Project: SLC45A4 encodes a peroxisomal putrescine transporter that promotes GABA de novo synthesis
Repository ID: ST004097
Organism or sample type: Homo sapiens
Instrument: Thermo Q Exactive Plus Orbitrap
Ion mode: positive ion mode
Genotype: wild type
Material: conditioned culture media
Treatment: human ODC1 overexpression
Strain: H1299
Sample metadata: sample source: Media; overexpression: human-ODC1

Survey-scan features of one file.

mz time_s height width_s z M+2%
586.964 144 9.2e4 5 - -
533.886 144 9.0e4 5 - -
556.886 144 7.6e4 5 - -
335.181 144 6.6e4 65 - -
369.223 144 4.6e4 21 - -
119.086 144 4.6e4 23 - -
616.918 144 4.5e4 2 - -
668.822 144 1.2e5 5 - -
512.896 144 1.1e5 5 - -
262.982 144 4.6e4 34 - -
238.165 144 4.4e4 65 - -
233.079 144 7.1e4 66 - -
596.916 144 6.5e4 5 - -
176.997 145 2.3e5 65 - -
284.126 145 8.5e4 14 - -
291.253 145 4.4e4 15 - -
399.178 147 5.0e4 62 - -
167.082 150 4.4e4 10 - -
133.983 150 9.0e4 61 - -
201.997 151 9.3e4 67 - -
227.992 151 1.3e5 61 - -
150.055 151 8.8e4 10 - -
183.010 152 7.0e4 65 - -
229.987 154 5.6e4 60 - -
218.007 154 4.3e4 13 - -
342.168 155 4.5e4 6 - -
610.932 157 2.3e5 3 - -
567.942 157 1.6e5 6 - -
586.964 157 9.6e4 6 - -
617.887 157 8.2e4 7 - -
685.849 157 7.5e4 6 - -
225.029 157 5.2e4 31 - -
564.891 157 5.1e4 6 - -
583.896 157 4.9e4 9 - -
828.677 157 4.6e4 4 - -
608.937 157 4.5e4 2 - -
322.213 157 4.3e4 5 - -
591.938 157 2.7e5 5 1 55
550.915 157 2.5e5 6 - -
574.912 157 2.4e5 5 1 -
612.942 157 2.3e5 8 1 -
540.890 157 1.9e5 7 - -
573.912 157 1.5e5 5 - -
577.872 157 1.2e5 6 - -
533.886 157 1.1e5 5 - -
512.896 157 1.1e5 6 - -
593.905 157 1.1e5 3 - -
556.886 157 8.7e4 6 - -
657.945 157 8.0e4 7 - -
596.915 157 7.7e4 3 - -
600.922 157 6.6e4 7 - -
523.863 157 5.9e4 3 - -
168.138 157 4.4e4 21 - -
478.861 157 1.5e5 7 - -
668.823 157 1.2e5 8 - -
199.073 157 4.5e4 33 - -
495.869 158 1.2e5 7 - -
369.224 158 5.1e4 29 - -
342.239 158 4.6e4 64 - -
256.024 162 4.5e4 28 - -
203.971 164 4.4e4 3 - -
239.089 165 6.5e4 66 - -
116.107 165 4.4e4 27 - -
159.028 166 8.3e4 7 - -
296.171 166 4.5e4 16 - -
276.003 167 5.8e4 60 - -
650.396 168 4.4e4 4 - -
114.067 170 2.1e5 9 - -
528.181 171 7.1e4 10 - -
545.207 171 4.7e4 9 - -
650.396 171 4.4e4 4 - -
119.086 171 4.3e4 34 - -
256.014 172 2.1e5 10 - -
589.963 172 1.1e5 5 - -
799.766 172 7.0e4 6 - -
393.298 172 4.8e4 26 - -
163.100 172 4.5e4 35 - -
628.885 172 4.3e4 3 - -
657.944 172 1.2e5 5 - -
556.886 172 1.2e5 5 - -
482.406 172 5.6e4 137 - -
345.931 172 4.8e4 4 - -
656.949 172 4.8e4 2 - -
225.196 172 4.6e4 12 - -
195.149 172 4.4e4 57 - -
540.890 172 2.5e5 6 1 -
512.896 172 1.3e5 6 - -
583.896 172 7.5e4 5 - -
616.917 172 6.7e4 5 - -
400.254 172 5.1e4 28 - -
666.827 172 5.0e4 3 - -
312.165 172 4.9e4 68 - -
567.942 173 2.2e5 5 - -
533.885 173 2.1e5 5 - -
573.912 173 1.9e5 5 - -
478.860 173 1.8e5 6 1 -
495.869 173 1.5e5 5 - -
586.964 173 1.3e5 5 - -
685.849 173 1.1e5 5 - -
589.940 173 1.0e5 2 - -
828.677 173 9.5e4 3 - -
600.923 173 9.4e4 5 - -
568.922 173 8.9e4 4 - -
570.918 173 7.6e4 4 - -
564.360 173 4.8e4 16 - -
268.212 173 4.8e4 15 - -
562.845 173 4.7e4 6 - -
593.905 173 1.7e5 5 1 -
668.822 173 1.6e5 5 - -
595.915 173 1.6e5 6 1 -
577.872 173 1.5e5 5 - -
617.887 173 1.1e5 6 - -
564.890 173 7.9e4 6 - -
930.709 173 5.7e4 4 - -
608.937 173 5.4e4 4 - -
213.160 173 4.9e4 4 - -
672.409 173 4.4e4 8 - -
192.123 174 4.4e4 13 - -
121.040 176 5.7e4 12 - -
162.907 176 1.2e5 61 - -
139.018 176 4.4e4 11 - -
184.133 176 4.4e4 9 - -
316.126 178 4.5e4 4 - -
127.073 178 4.8e4 8 - -
129.019 178 5.3e4 121 - -
495.869 182 5.2e4 2 - -
230.989 183 8.1e4 68 - -
153.091 184 5.0e4 13 - -
80.949 185 1.6e5 8 - -
214.943 185 7.8e4 4 - -
279.074 185 5.2e4 123 - -
650.396 185 5.2e4 24 - -
86.061 185 4.3e4 27 - -
612.943 185 2.1e5 5 1 -
261.110 185 1.9e5 91 - -
567.942 185 1.5e5 5 - -
299.110 185 1.2e5 96 - -
540.890 185 1.1e5 4 - -
668.823 185 9.0e4 5 - -
495.869 185 7.9e4 6 - -
496.304 185 6.0e4 19 - -
187.058 185 5.3e4 3 - -
242.100 185 5.0e4 12 - -
393.298 185 4.3e4 2 - -
550.914 186 2.4e5 5 1 -
337.105 186 2.3e5 65 - -
593.938 186 1.4e5 5 - -
577.872 186 8.5e4 3 - -
685.849 186 5.7e4 4 - -
592.940 186 1.2e5 4 - -
201.073 186 1.1e5 11 - -
611.942 186 8.2e4 4 - -
716.025 186 8.0e4 8 - -
115.062 186 5.8e4 86 - -
211.984 186 5.6e4 26 - -
297.936 186 4.9e4 5 - -
478.861 187 1.4e5 5 - -
129.077 187 1.3e5 8 - -
720.020 187 7.7e4 8 - -
216.940 187 4.9e4 3 - -
120.056 187 4.7e4 78 - -
539.883 187 1.8e5 5 - -
589.941 187 6.5e4 4 - -
556.886 187 5.4e4 6 - -
228.196 187 5.1e4 37 - -
276.196 187 4.6e4 2 - -
568.922 187 4.6e4 3 - -
610.932 187 2.1e5 5 - -
593.905 187 1.2e5 5 - -
533.885 187 1.2e5 4 - -
575.913 187 9.9e4 4 - -
586.964 187 9.3e4 5 - -
302.196 187 4.8e4 85 - -
126.066 187 4.4e4 16 - -
116.046 188 1.3e5 8 - -
243.064 188 5.6e4 9 - -
284.295 188 5.5e4 24 - -
156.102 188 5.1e4 32 - -
344.207 188 4.9e4 12 - -
168.961 188 5.7e4 25 - -
184.035 188 5.2e4 20 - -
178.072 188 5.0e4 6 - -
233.100 188 4.9e4 3 - -
113.035 188 7.1e4 23 - -
158.056 188 6.9e4 23 - -
111.067 188 5.3e4 27 - -
194.010 189 5.0e4 22 - -
118.061 189 4.5e4 19 - -
141.041 189 1.8e5 22 - -
251.041 189 4.7e4 17 - -
305.157 190 6.1e4 28 - -
211.118 190 4.9e4 9 - -
179.041 192 5.2e4 12 - -
150.113 193 1.8e5 16 - -
721.055 193 6.2e4 19 - -
446.054 194 9.3e4 18 - -
719.058 195 1.8e5 18 - -
712.068 195 1.2e5 13 - -
552.061 195 7.9e4 15 - -
444.057 195 7.9e4 18 - -
